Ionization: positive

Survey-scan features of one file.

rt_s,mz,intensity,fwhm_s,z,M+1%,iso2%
905,796.522,2.4e3,9,1,47,-
905,803.483,4.9e2,21,1,39,-
906,615.417,2.8e2,15,-,-,-
907,799.465,1.1e3,8,1,49,-
907,611.467,1.1e3,11,1,45,16
907,794.519,8.5e2,7,1,47,-
907,597.416,2.4e2,9,-,-,-
907,822.534,2.1e2,10,1,57,-
907,313.273,2.0e2,11,1,34,-
907,792.492,1.8e2,4,-,-,-
907,791.445,1.8e2,6,-,-,-
907,975.568,6.8e2,10,1,58,22
907,808.550,3.8e2,6,-,-,-
907,773.519,3.7e2,12,1,49,-
907,644.263,1.6e2,15,1,34,-
908,583.432,3.1e3,8,1,43,13
908,745.490,1.2e3,8,1,45,15
908,727.478,4.2e2,8,1,56,-
908,779.542,2.3e2,10,-,-,-
908,401.201,2.1e2,6,2,52,-
908,755.499,1.8e2,11,-,-,-
908,785.482,2.8e3,6,1,49,16
909,780.530,4.9e2,6,1,53,-
910,840.547,3.5e2,15,1,57,28
911,845.499,6.5e2,8,1,55,28
911,829.510,1.1e3,7,1,48,21
912,624.285,3.0e2,9,-,-,-
912,989.530,2.2e2,9,-,-,-
912,668.286,1.7e2,6,-,-,-
913,669.292,1.2e3,7,1,42,-
913,973.553,9.2e2,10,1,58,-
913,702.470,2.5e2,10,1,45,-
913,883.502,1.9e2,12,-,-,-
913,841.536,1.6e2,4,-,-,-
914,589.245,4.7e2,8,1,45,-
914,968.595,2.8e2,10,1,61,-
914,757.416,3.4e2,8,1,52,-
914,653.269,1.7e2,14,-,-,-
915,609.451,7.9e2,9,1,46,-
915,627.463,3.5e2,18,1,50,-
